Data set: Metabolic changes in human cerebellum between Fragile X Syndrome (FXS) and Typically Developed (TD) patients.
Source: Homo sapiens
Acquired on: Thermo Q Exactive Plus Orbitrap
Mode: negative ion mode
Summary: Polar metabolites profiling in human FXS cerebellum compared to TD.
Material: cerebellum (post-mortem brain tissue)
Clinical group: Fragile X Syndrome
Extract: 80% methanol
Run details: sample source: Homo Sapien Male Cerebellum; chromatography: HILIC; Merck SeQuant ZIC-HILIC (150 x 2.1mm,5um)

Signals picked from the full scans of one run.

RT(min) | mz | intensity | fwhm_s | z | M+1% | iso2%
11.13 | 122.032 | 2.7e4 | 67 | - | - | -
11.13 | 174.908 | 2.7e4 | 15 | - | - | -
11.13 | 236.878 | 2.5e4 | 13 | - | - | -
11.15 | 131.035 | 8.2e4 | 6 | - | - | -
11.15 | 107.043 | 5.7e4 | 9 | - | - | -
11.15 | 97.028 | 3.8e4 | 9 | - | - | -
11.15 | 133.040 | 3.7e4 | 7 | - | - | -
11.15 | 316.845 | 2.2e4 | 12 | - | - | -
11.18 | 162.913 | 2.2e4 | 25 | - | - | -
11.20 | 129.055 | 1.4e5 | 22 | - | - | -
11.23 | 116.930 | 7.3e4 | 7 | - | - | -
11.23 | 216.928 | 4.0e4 | 41 | - | - | -
11.27 | 172.105 | 2.6e4 | 29 | - | - | -
11.30 | 202.073 | 3.1e4 | 9 | - | - | -
11.30 | 116.923 | 3.0e4 | 6 | - | - | -
11.30 | 116.932 | 2.8e4 | 9 | - | - | -
11.30 | 198.078 | 2.5e4 | 7 | - | - | -
11.30 | 210.892 | 2.5e4 | 29 | - | - | -
11.32 | 84.008 | 1.9e5 | 32 | - | - | -
11.32 | 230.851 | 2.4e4 | 21 | - | - | -
11.35 | 87.044 | 1.1e5 | 12 | - | - | -
11.35 | 625.188 | 4.6e4 | 10 | 1 | 20 | 7
11.35 | 196.903 | 3.5e4 | 23 | - | - | -
11.35 | 194.946 | 2.6e4 | 42 | - | - | -
11.35 | 220.179 | 2.4e4 | 9 | - | - | -
11.37 | 100.984 | 1.7e5 | 51 | - | - | -
11.37 | 162.959 | 4.0e4 | 16 | - | - | -
11.37 | 116.923 | 2.9e4 | 6 | - | - | -
11.40 | 152.923 | 2.4e4 | 32 | - | - | -
11.40 | 182.864 | 2.2e4 | 7 | - | - | -
11.42 | 78.958 | 1.5e5 | 7 | - | - | -
11.42 | 604.071 | 8.6e4 | 10 | 1 | 22 | -
11.44 | 143.915 | 1.5e5 | 128 | - | - | -
11.44 | 174.917 | 3.1e4 | 13 | - | - | -
11.44 | 214.879 | 2.9e4 | 44 | - | - | -
11.44 | 205.035 | 2.8e4 | 15 | - | - | -
11.44 | 136.961 | 2.7e4 | 49 | - | - | -
11.47 | 91.021 | 2.1e5 | 18 | - | - | -
11.49 | 121.051 | 7.0e4 | 13 | - | - | -
11.49 | 91.029 | 6.8e4 | 12 | - | - | -
11.49 | 158.943 | 5.6e4 | 81 | - | - | -
11.49 | 124.051 | 5.4e4 | 17 | - | - | -
11.49 | 110.035 | 3.9e4 | 15 | - | - | -
11.49 | 138.066 | 3.9e4 | 10 | - | - | -
11.49 | 216.089 | 3.1e4 | 15 | - | - | -
11.49 | 134.071 | 2.9e4 | 9 | - | - | -
11.49 | 111.055 | 2.8e4 | 9 | - | - | -
11.49 | 174.917 | 2.5e4 | 10 | - | - | -
11.52 | 121.028 | 2.2e5 | 22 | - | - | -
11.52 | 189.078 | 4.7e4 | 17 | - | - | -
11.52 | 131.082 | 2.6e4 | 13 | - | - | -
11.54 | 184.062 | 2.6e4 | 15 | - | - | -
11.55 | 225.089 | 2.5e4 | 6 | - | - | -
11.57 | 145.051 | 1.5e5 | 10 | - | - | -
11.57 | 131.035 | 7.2e4 | 9 | - | - | -
11.57 | 186.078 | 5.1e4 | 10 | - | - | -
11.57 | 147.067 | 4.7e4 | 15 | - | - | -
11.57 | 177.077 | 4.5e4 | 12 | - | - | -
11.57 | 201.077 | 3.3e4 | 9 | - | - | -
11.57 | 202.073 | 3.1e4 | 7 | - | - | -
11.57 | 198.078 | 2.9e4 | 7 | - | - | -
11.57 | 146.071 | 2.7e4 | 10 | - | - | -
11.57 | 146.035 | 2.6e4 | 7 | - | - | -
11.57 | 115.050 | 2.6e4 | 15 | - | - | -
11.57 | 228.089 | 2.3e4 | 4 | - | - | -
11.61 | 101.060 | 1.4e5 | 56 | - | - | -
11.64 | 214.908 | 2.5e4 | 39 | - | - | -
11.64 | 322.834 | 2.3e4 | 6 | - | - | -
11.66 | 78.958 | 1.3e5 | 12 | - | - | -
11.66 | 91.029 | 9.3e4 | 7 | - | - | -
11.66 | 125.035 | 3.3e4 | 17 | - | - | -
11.66 | 178.933 | 2.5e4 | 36 | - | - | -
11.66 | 179.056 | 2.5e4 | 26 | - | - | -
11.69 | 80.964 | 2.2e5 | 16 | - | - | -
11.69 | 136.051 | 1.1e5 | 17 | - | - | -
11.69 | 131.035 | 7.6e4 | 7 | - | - | -
11.69 | 175.062 | 7.3e4 | 6 | - | - | -
11.69 | 94.029 | 3.3e4 | 7 | - | - | -
11.69 | 152.046 | 3.2e4 | 16 | - | - | -
11.69 | 140.046 | 2.6e4 | 9 | - | - | -
11.69 | 133.065 | 2.3e4 | 20 | - | - | -
11.71 | 121.028 | 2.1e5 | 6 | - | - | -
11.71 | 224.916 | 2.6e4 | 49 | - | - | -
11.74 | 152.923 | 2.9e4 | 44 | - | - | -
11.74 | 126.055 | 2.3e4 | 39 | - | - | -
11.76 | 159.113 | 3.4e4 | 16 | - | - | -
11.76 | 172.142 | 2.7e4 | 44 | - | - | -
11.78 | 100.984 | 1.8e5 | 19 | - | - | -
11.78 | 146.965 | 1.6e5 | 38 | - | - | -
11.78 | 78.958 | 1.3e5 | 20 | - | - | -
11.78 | 236.887 | 2.9e4 | 23 | - | - | -
11.81 | 121.028 | 2.1e5 | 12 | - | - | -
11.83 | 131.035 | 7.5e4 | 6 | - | - | -
11.86 | 91.029 | 5.1e4 | 4 | - | - | -
11.88 | 338.989 | 9.0e4 | 13 | 1 | 9 | -
11.88 | 172.894 | 4.4e4 | 68 | - | - | -
11.88 | 72.008 | 2.9e4 | 106 | - | - | -
11.88 | 144.915 | 2.3e4 | 15 | - | - | -
11.88 | 74.989 | 2.2e4 | 6 | - | - | -
11.90 | 129.055 | 1.4e5 | 46 | - | - | -
